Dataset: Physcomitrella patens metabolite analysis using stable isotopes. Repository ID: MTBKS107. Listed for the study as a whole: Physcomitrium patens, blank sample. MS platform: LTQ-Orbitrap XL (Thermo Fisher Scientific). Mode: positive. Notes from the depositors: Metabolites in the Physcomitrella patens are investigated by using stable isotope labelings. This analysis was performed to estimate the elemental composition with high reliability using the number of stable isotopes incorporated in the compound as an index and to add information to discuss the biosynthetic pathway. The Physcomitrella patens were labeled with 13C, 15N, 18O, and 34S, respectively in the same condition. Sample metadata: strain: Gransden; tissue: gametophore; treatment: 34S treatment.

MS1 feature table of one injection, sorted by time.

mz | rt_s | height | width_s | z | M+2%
582.083 | 374 | 1.2e5 | 8 | - | -
222.120 | 374 | 1.1e5 | 13 | - | -
627.148 | 374 | 1.0e5 | 8 | 1 | -
729.184 | 374 | 7.6e4 | 8 | - | -
803.204 | 374 | 6.4e4 | 8 | - | -
377.074 | 374 | 6.2e4 | 10 | - | -
553.129 | 374 | 6.2e4 | 8 | - | -
680.060 | 374 | 5.7e4 | 10 | - | -
199.044 | 374 | 5.1e4 | 10 | - | -
681.068 | 374 | 4.7e4 | 10 | - | -
375.098 | 374 | 4.0e4 | 10 | - | -
567.119 | 374 | 3.9e4 | 8 | - | -
391.072 | 374 | 3.7e4 | 10 | - | -
695.233 | 374 | 3.7e4 | 10 | - | -
153.076 | 374 | 3.5e4 | 13 | - | -
541.069 | 374 | 3.0e4 | 8 | - | -
651.106 | 374 | 2.7e4 | 10 | - | -
451.093 | 374 | 2.4e4 | 10 | - | -
365.014 | 374 | 2.2e4 | 13 | - | -
135.053 | 374 | 2.0e4 | 10 | - | -
540.061 | 374 | 1.9e4 | 8 | - | -
390.009 | 374 | 1.8e4 | 8 | - | -
292.114 | 374 | 1.7e4 | 10 | - | -
275.979 | 376 | 1.2e5 | 12 | - | -
505.013 | 376 | 9.9e4 | 12 | 1 | -
204.021 | 376 | 6.6e4 | 10 | - | -
247.025 | 376 | 6.5e4 | 10 | - | -
228.018 | 376 | 5.8e4 | 12 | - | -
192.087 | 376 | 4.5e4 | 10 | - | -
505.163 | 376 | 4.2e4 | 13 | - | -
177.071 | 376 | 3.7e4 | 10 | - | -
177.074 | 376 | 3.5e4 | 13 | - | -
319.969 | 376 | 3.1e4 | 12 | - | -
177.069 | 376 | 3.1e4 | 10 | - | -
177.078 | 376 | 2.8e4 | 10 | - | -
504.005 | 376 | 2.3e4 | 12 | - | -
405.041 | 376 | 2.0e4 | 10 | - | -
180.013 | 376 | 1.9e4 | 10 | - | -
203.518 | 376 | 1.9e4 | 8 | - | -
231.989 | 376 | 1.8e4 | 8 | - | -
272.008 | 376 | 1.8e4 | 12 | - | -
177.031 | 376 | 1.7e4 | 10 | - | -
420.147 | 379 | 1.0e5 | 8 | - | -
276.987 | 379 | 6.9e4 | 12 | - | -
328.958 | 379 | 6.2e4 | 17 | - | -
121.072 | 379 | 3.6e4 | 8 | - | -
207.585 | 379 | 3.0e4 | 9 | - | -
414.162 | 379 | 2.9e4 | 6 | - | -
291.013 | 379 | 2.4e4 | 12 | - | -
129.066 | 381 | 8.2e4 | 9 | - | -
367.157 | 381 | 3.2e4 | 9 | - | -
381.137 | 381 | 2.7e4 | 11 | - | -
239.935 | 381 | 2.6e4 | 11 | - | -
266.958 | 381 | 2.4e4 | 17 | - | -
220.064 | 381 | 2.3e4 | 9 | - | -
250.051 | 381 | 2.2e4 | 11 | - | -
222.060 | 381 | 2.2e4 | 9 | - | -
234.957 | 381 | 2.0e4 | 11 | - | -
429.091 | 383 | 9.8e4 | 11 | - | -
215.049 | 383 | 7.0e4 | 8 | - | -
427.095 | 383 | 5.7e4 | 8 | - | -
367.018 | 383 | 5.2e4 | 8 | - | -
431.087 | 383 | 4.3e4 | 8 | - | -
214.051 | 383 | 3.7e4 | 8 | - | -
216.047 | 383 | 3.3e4 | 8 | - | -
603.154 | 385 | 1.3e5 | 8 | - | -
280.051 | 385 | 1.1e5 | 8 | - | -
236.969 | 385 | 8.7e4 | 8 | - | -
228.108 | 385 | 8.7e4 | 8 | - | -
543.132 | 385 | 7.5e4 | 8 | - | -
174.076 | 385 | 6.1e4 | 11 | - | -
423.090 | 385 | 5.4e4 | 8 | - | -
558.088 | 385 | 4.4e4 | 8 | - | -
351.096 | 385 | 3.4e4 | 8 | - | -
276.970 | 385 | 2.7e4 | 13 | - | -
193.071 | 385 | 2.2e4 | 6 | - | -
137.011 | 385 | 2.0e4 | 8 | - | -
160.097 | 387 | 9.9e4 | 10 | - | -
272.134 | 387 | 9.7e4 | 8 | - | -
255.107 | 387 | 8.0e4 | 8 | - | -
1026.373 | 387 | 7.5e4 | 8 | - | -
945.270 | 387 | 6.8e4 | 6 | - | -
296.134 | 387 | 4.8e4 | 16 | - | -
550.234 | 387 | 3.1e4 | 6 | - | -
638.251 | 387 | 2.7e4 | 10 | - | -
861.295 | 389 | 1.4e5 | 8 | 1 | -
203.150 | 389 | 7.8e4 | 10 | - | -
365.105 | 389 | 6.2e4 | 24 | - | -
261.037 | 389 | 6.1e4 | 8 | - | -
483.157 | 389 | 6.0e4 | 10 | - | -
663.221 | 389 | 4.4e4 | 10 | - | -
490.177 | 389 | 4.4e4 | 18 | - | -
604.220 | 389 | 4.4e4 | 10 | - | -
620.164 | 391 | 1.3e5 | 6 | - | -
962.280 | 391 | 1.2e5 | 8 | 2 | -
458.187 | 391 | 1.0e5 | 8 | - | -
1023.357 | 391 | 1.0e5 | 8 | - | -
1202.428 | 391 | 1.0e5 | 6 | - | -
360.163 | 391 | 9.4e4 | 17 | - | -
1133.339 | 391 | 9.2e4 | 8 | 2 | -
713.203 | 391 | 7.8e4 | 13 | - | -
860.311 | 391 | 7.7e4 | 8 | - | -
503.209 | 391 | 7.4e4 | 10 | - | -
277.116 | 391 | 6.7e4 | 8 | - | -
1302.469 | 391 | 6.4e4 | 6 | - | -
1123.406 | 391 | 6.1e4 | 8 | - | -
533.156 | 391 | 3.9e4 | 20 | - | -
360.169 | 391 | 3.9e4 | 17 | - | -
1005.338 | 391 | 3.7e4 | 8 | - | -
280.085 | 391 | 3.5e4 | 8 | - | -
418.156 | 391 | 3.0e4 | 22 | - | -
537.204 | 391 | 2.7e4 | 22 | - | -
578.083 | 391 | 2.3e4 | 15 | - | -
577.947 | 391 | 2.3e4 | 10 | - | -
723.196 | 393 | 1.1e5 | 15 | 1 | -
198.097 | 393 | 1.0e5 | 17 | - | -
124.039 | 393 | 7.7e4 | 10 | - | -
1294.465 | 393 | 7.1e4 | 7 | - | -
386.166 | 393 | 6.1e4 | 13 | - | -
1116.898 | 393 | 5.2e4 | 7 | - | -
197.956 | 393 | 3.7e4 | 15 | - | -
188.629 | 393 | 3.2e4 | 18 | - | -
713.703 | 393 | 2.6e4 | 11 | - | -
736.156 | 393 | 1.8e4 | 24 | - | -
577.995 | 393 | 1.7e4 | 9 | - | -
1215.443 | 395 | 1.3e5 | 9 | 2 | -
730.298 | 395 | 1.2e5 | 11 | 1 | -
1369.474 | 395 | 1.2e5 | 7 | 1 | -
360.140 | 395 | 1.2e5 | 13 | - | -
360.137 | 395 | 1.0e5 | 13 | - | -
1206.437 | 395 | 8.1e4 | 13 | 1 | -
180.087 | 395 | 7.9e4 | 17 | - | -
342.140 | 395 | 7.8e4 | 11 | - | -
667.230 | 395 | 7.7e4 | 22 | - | -
277.092 | 395 | 7.4e4 | 17 | - | -
269.087 | 395 | 7.3e4 | 9 | - | -
271.081 | 395 | 6.4e4 | 7 | - | -
1225.376 | 395 | 6.3e4 | 9 | 2 | -
1387.002 | 395 | 6.0e4 | 7 | - | -
1125.903 | 395 | 5.8e4 | 7 | 2 | -
504.193 | 395 | 4.2e4 | 8 | - | -
1189.409 | 395 | 4.1e4 | 9 | - | -
181.071 | 395 | 3.8e4 | 13 | - | -
360.177 | 395 | 3.7e4 | 13 | - | -
1053.813 | 395 | 3.6e4 | 8 | - | -
360.181 | 395 | 3.5e4 | 10 | - | -
449.150 | 395 | 3.1e4 | 7 | - | -
188.646 | 395 | 2.8e4 | 17 | - | -
1312.464 | 395 | 2.7e4 | 9 | 2 | -
578.057 | 395 | 2.6e4 | 17 | - | -
675.181 | 395 | 2.3e4 | 8 | - | -
360.102 | 395 | 2.3e4 | 20 | - | -
525.166 | 395 | 2.2e4 | 11 | - | -
188.601 | 395 | 1.7e4 | 17 | - | -
311.127 | 397 | 1.3e5 | 9 | - | -
970.347 | 397 | 1.2e5 | 11 | 1 | -
628.230 | 397 | 1.2e5 | 11 | 1 | -
356.149 | 397 | 1.2e5 | 8 | - | -
1026.374 | 397 | 6.1e4 | 20 | - | -
360.133 | 397 | 5.9e4 | 17 | - | -
1080.269 | 397 | 4.9e4 | 17 | 1 | -
611.203 | 397 | 4.7e4 | 9 | - | -
707.222 | 397 | 4.2e4 | 15 | - | -
363.157 | 397 | 3.8e4 | 15 | - | -
371.086 | 397 | 3.5e4 | 13 | - | -
188.624 | 397 | 3.4e4 | 17 | - | -
431.140 | 397 | 3.4e4 | 8 | - | -
882.753 | 397 | 3.3e4 | 9 | - | -
188.627 | 397 | 3.3e4 | 17 | - | -
1065.313 | 397 | 3.2e4 | 13 | - | -
704.214 | 397 | 3.1e4 | 11 | 2 | -
188.636 | 397 | 3.0e4 | 17 | - | -
1072.415 | 397 | 2.9e4 | 7 | - | -
875.272 | 397 | 2.9e4 | 7 | - | -
188.617 | 397 | 2.8e4 | 17 | - | -
188.643 | 397 | 2.6e4 | 17 | - | -
360.117 | 397 | 2.6e4 | 15 | - | -
188.604 | 397 | 2.2e4 | 15 | - | -
188.608 | 397 | 2.0e4 | 17 | - | -
846.239 | 397 | 2.0e4 | 9 | - | -
471.176 | 399 | 1.1e5 | 10 | - | -
1141.913 | 399 | 1.1e5 | 8 | 2 | -
390.144 | 399 | 9.0e4 | 8 | - | -
436.178 | 399 | 8.7e4 | 6 | - | -
583.238 | 399 | 8.1e4 | 8 | - | -
197.063 | 399 | 6.6e4 | 8 | - | -
372.118 | 399 | 6.4e4 | 10 | - | -
1151.845 | 399 | 6.0e4 | 8 | - | -
360.128 | 399 | 6.0e4 | 10 | - | -
360.172 | 399 | 5.8e4 | 17 | - | -
880.297 | 399 | 5.3e4 | 8 | - | -
272.088 | 399 | 5.0e4 | 8 | - | -
709.198 | 399 | 4.7e4 | 17 | - | -
1165.912 | 399 | 4.2e4 | 10 | - | -
696.225 | 399 | 3.9e4 | 10 | - | -
188.632 | 399 | 3.8e4 | 17 | - | -
980.282 | 399 | 3.8e4 | 8 | - | -
113.132 | 399 | 3.8e4 | 55 | - | -
162.076 | 399 | 3.4e4 | 6 | - | -
188.639 | 399 | 3.1e4 | 20 | - | -
540.144 | 399 | 3.1e4 | 15 | - | -
188.621 | 399 | 3.0e4 | 20 | - | -
188.614 | 399 | 2.7e4 | 17 | - | -
360.191 | 399 | 2.6e4 | 15 | - | -
188.610 | 399 | 2.4e4 | 17 | - | -
188.650 | 399 | 2.4e4 | 17 | - | -
711.202 | 399 | 2.1e4 | 17 | - | -
577.939 | 399 | 2.1e4 | 16 | - | -
129.127 | 399 | 2.0e4 | 394 | - | -
188.654 | 399 | 2.0e4 | 17 | - | -
578.029 | 399 | 1.8e4 | 22 | - | -
196.067 | 400 | 1.2e5 | 10 | - | -
733.237 | 400 | 1.2e5 | 8 | - | -
750.264 | 400 | 1.2e5 | 8 | - | -
736.198 | 400 | 9.5e4 | 8 | 2 | -
933.209 | 400 | 9.0e4 | 8 | 1 | -
576.136 | 400 | 8.2e4 | 10 | 1 | -
978.274 | 400 | 7.3e4 | 8 | - | -
636.157 | 400 | 7.0e4 | 10 | - | -
294.041 | 400 | 6.9e4 | 12 | - | -
234.020 | 400 | 6.6e4 | 10 | - | -
269.153 | 400 | 6.6e4 | 21 | - | -
547.235 | 400 | 6.5e4 | 8 | - | -
562.138 | 400 | 6.4e4 | 10 | - | -
255.098 | 400 | 5.8e4 | 8 | - | -
591.092 | 400 | 5.7e4 | 8 | 1 | -
547.145 | 400 | 3.9e4 | 16 | - | -
187.108 | 400 | 3.9e4 | 10 | - | -
362.097 | 400 | 3.7e4 | 22 | - | -
560.162 | 400 | 2.7e4 | 8 | - | -
459.625 | 400 | 2.5e4 | 8 | - | -
289.057 | 400 | 1.9e4 | 14 | - | -
308.128 | 402 | 1.5e5 | 8 | 1 | 47
367.082 | 402 | 8.9e4 | 18 | - | -
166.522 | 402 | 7.2e4 | 10 | - | -
199.025 | 402 | 3.9e4 | 18 | - | -
442.041 | 402 | 3.9e4 | 18 | - | -
628.076 | 402 | 3.2e4 | 6 | - | -
665.122 | 402 | 2.0e4 | 16 | - | -
1059.377 | 402 | 1.7e4 | 12 | - | -
340.986 | 402 | 1.7e4 | 8 | - | -
396.035 | 404 | 1.5e5 | 19 | 1 | -
605.204 | 404 | 6.7e4 | 10 | - | -
399.143 | 404 | 5.1e4 | 6 | - | -
240.052 | 404 | 4.9e4 | 12 | - | -
486.031 | 404 | 3.6e4 | 16 | - | -
218.541 | 404 | 3.4e4 | 14 | - | -
837.137 | 404 | 3.1e4 | 10 | - | -
775.136 | 404 | 2.8e4 | 8 | - | -
397.042 | 404 | 2.8e4 | 8 | - | -
488.065 | 404 | 2.7e4 | 15 | - | -
836.129 | 404 | 2.5e4 | 8 | - | -
351.078 | 404 | 2.2e4 | 8 | - | -
329.138 | 404 | 2.1e4 | 14 | - | -
586.203 | 404 | 2.0e4 | 8 | - | -
668.233 | 404 | 1.8e4 | 20 | - | -
443.048 | 407 | 1.4e5 | 19 | 1 | -
495.020 | 407 | 7.4e4 | 17 | - | -
587.230 | 407 | 6.3e4 | 11 | - | -
134.081 | 407 | 3.9e4 | 8 | - | -
433.020 | 407 | 3.3e4 | 17 | - | -
717.260 | 407 | 3.3e4 | 15 | - | -
353.156 | 407 | 3.0e4 | 9 | - | -
186.076 | 407 | 3.0e4 | 6 | - | -
196.095 | 407 | 3.0e4 | 10 | - | -
211.552 | 407 | 2.9e4 | 13 | - | -
546.203 | 407 | 2.6e4 | 8 | - | -
448.166 | 407 | 2.0e4 | 13 | - | -
1027.376 | 407 | 1.8e4 | 11 | - | -
460.039 | 407 | 1.7e4 | 13 | - | -
451.110 | 409 | 6.2e4 | 11 | 2 | -
895.316 | 409 | 2.1e4 | 11 | 1 | -
622.168 | 409 | 2.0e4 | 9 | - | -
280.051 | 411 | 1.1e5 | 11 | 2 | -
603.154 | 411 | 7.0e4 | 11 | 1 | -
158.003 | 411 | 6.5e4 | 25 | - | -
558.088 | 411 | 4.3e4 | 13 | 1 | -
543.132 | 411 | 2.6e4 | 11 | - | -
529.135 | 411 | 1.8e4 | 11 | - | -
550.234 | 411 | 1.8e4 | 9 | - | -
158.961 | 413 | 4.6e4 | 21 | - | -
210.181 | 413 | 2.3e4 | 9 | - | -
189.039 | 413 | 1.9e4 | 19 | - | -
193.930 | 413 | 1.8e4 | 15 | - | -
159.969 | 413 | 1.8e4 | 15 | - | -
846.309 | 415 | 1.4e5 | 13 | 1 | 8
242.087 | 415 | 1.4e5 | 17 | 1 | -
270.118 | 415 | 9.3e4 | 15 | 1 | -
295.096 | 415 | 8.5e4 | 9 | - | -
829.283 | 415 | 5.8e4 | 15 | 1 | -
186.956 | 415 | 5.6e4 | 27 | - | -
250.051 | 415 | 4.8e4 | 15 | - | -
442.104 | 415 | 4.5e4 | 19 | - | -
224.077 | 415 | 4.5e4 | 17 | - | -
276.970 | 415 | 4.3e4 | 23 | - | -
297.092 | 415 | 3.3e4 | 9 | - | -
204.027 | 415 | 3.1e4 | 19 | - | -
191.954 | 415 | 3.1e4 | 19 | - | -
227.035 | 415 | 3.0e4 | 17 | - | -
279.004 | 415 | 2.4e4 | 15 | - | -
209.964 | 415 | 2.4e4 | 19 | - | -
199.975 | 415 | 2.3e4 | 13 | - | -
239.935 | 415 | 2.3e4 | 15 | - | -
198.089 | 418 | 1.0e5 | 9 | - | -
649.219 | 418 | 5.0e4 | 13 | 1 | -
101.059 | 418 | 4.9e4 | 9 | - | -
322.143 | 418 | 4.8e4 | 11 | - | -
324.139 | 418 | 2.0e4 | 9 | - | -
272.088 | 420 | 1.3e5 | 8 | - | -
137.030 | 420 | 8.9e4 | 8 | - | -
258.108 | 420 | 5.2e4 | 6 | - | -
288.977 | 420 | 4.7e4 | 8 | - | -
175.108 | 420 | 3.5e4 | 8 | - | -
236.184 | 420 | 2.1e4 | 16 | - | -
269.084 | 422 | 1.2e5 | 7 | - | -
492.193 | 422 | 1.2e5 | 8 | - | -
238.038 | 422 | 8.9e4 | 8 | - | -
235.998 | 422 | 7.3e4 | 8 | - | -
268.086 | 422 | 7.1e4 | 7 | - | -
1008.363 | 422 | 6.1e4 | 6 | - | -
235.058 | 422 | 6.1e4 | 8 | - | -
154.107 | 422 | 6.0e4 | 8 | - | -
364.135 | 422 | 5.5e4 | 7 | - | -
313.113 | 422 | 5.1e4 | 8 | - | -
277.024 | 422 | 4.9e4 | 8 | - | -
240.034 | 422 | 4.4e4 | 10 | - | -
210.061 | 422 | 3.9e4 | 14 | - | -
256.102 | 422 | 3.5e4 | 12 | - | -
991.336 | 422 | 3.4e4 | 8 | - | -
224.059 | 422 | 2.7e4 | 10 | - | -
811.272 | 422 | 2.4e4 | 11 | - | -
534.167 | 422 | 2.0e4 | 10 | - | -
226.055 | 422 | 1.8e4 | 12 | - | -
233.124 | 422 | 1.7e4 | 11 | - | -
566.165 | 424 | 1.5e5 | 5 | - | -
224.014 | 424 | 1.4e5 | 5 | - | -
265.046 | 424 | 1.4e5 | 7 | - | -
281.627 | 424 | 1.4e5 | 5 | - | -
219.098 | 424 | 1.4e5 | 7 | - | -
437.069 | 424 | 1.3e5 | 8 | - | -
386.067 | 424 | 1.2e5 | 5 | - | -
377.048 | 424 | 1.2e5 | 8 | 1 | -
149.100 | 424 | 1.2e5 | 5 | - | -
568.161 | 424 | 1.2e5 | 5 | - | -
664.117 | 424 | 1.1e5 | 5 | - | -
167.093 | 424 | 1.0e5 | 5 | - | -
205.118 | 424 | 1.0e5 | 7 | - | -
297.192 | 424 | 9.0e4 | 5 | - | -
295.102 | 424 | 9.0e4 | 7 | - | -
291.130 | 424 | 8.8e4 | 5 | - | -
348.070 | 424 | 8.7e4 | 5 | - | -
316.160 | 424 | 7.9e4 | 7 | - | -
320.145 | 424 | 7.6e4 | 5 | - | -
682.278 | 424 | 7.1e4 | 5 | - | -
189.123 | 424 | 7.0e4 | 12 | - | -
392.004 | 424 | 6.7e4 | 5 | - | -
174.076 | 424 | 6.5e4 | 5 | - | -
332.562 | 424 | 6.3e4 | 5 | - | -
476.161 | 424 | 6.2e4 | 5 | - | -
244.093 | 424 | 6.0e4 | 5 | - | -
142.092 | 424 | 6.0e4 | 7 | - | -
203.103 | 424 | 5.8e4 | 10 | - | -
263.124 | 424 | 5.8e4 | 7 | - | -
284.098 | 424 | 5.6e4 | 10 | - | -
275.070 | 424 | 5.5e4 | 5 | - | -
270.081 | 424 | 5.3e4 | 7 | - | -
299.134 | 424 | 4.6e4 | 7 | - | -
133.050 | 424 | 4.4e4 | 7 | - | -
334.125 | 424 | 4.3e4 | 5 | - | -
310.150 | 424 | 4.2e4 | 12 | - | -
217.118 | 424 | 4.2e4 | 7 | - | -
654.245 | 424 | 4.1e4 | 5 | - | -
477.124 | 424 | 4.1e4 | 8 | - | -
652.267 | 424 | 4.1e4 | 7 | - | -
418.135 | 424 | 4.1e4 | 7 | - | -
578.119 | 424 | 4.0e4 | 10 | - | -
438.009 | 424 | 3.9e4 | 5 | - | -
222.061 | 424 | 3.7e4 | 10 | - | -
361.076 | 424 | 3.6e4 | 16 | - | -
680.225 | 424 | 3.6e4 | 5 | - | -
861.292 | 424 | 3.5e4 | 10 | - | -
188.630 | 424 | 3.3e4 | 7 | - | -
644.161 | 424 | 3.3e4 | 5 | - | -
197.958 | 424 | 3.2e4 | 10 | - | -
188.623 | 424 | 3.1e4 | 10 | - | -
344.155 | 424 | 3.0e4 | 7 | - | -
188.626 | 424 | 3.0e4 | 7 | - | -
188.638 | 424 | 2.9e4 | 7 | - | -
151.060 | 424 | 2.9e4 | 7 | - | -
533.173 | 424 | 2.8e4 | 5 | - | -
414.124 | 424 | 2.7e4 | 10 | - | -
188.634 | 424 | 2.7e4 | 10 | - | -
188.619 | 424 | 2.6e4 | 10 | - | -
646.158 | 424 | 2.6e4 | 5 | - | -
161.092 | 424 | 2.6e4 | 10 | - | -
515.147 | 424 | 2.5e4 | 8 | - | -
188.616 | 424 | 2.5e4 | 8 | - | -
188.612 | 424 | 2.4e4 | 10 | - | -
619.220 | 424 | 2.4e4 | 10 | - | -
188.645 | 424 | 2.3e4 | 7 | - | -
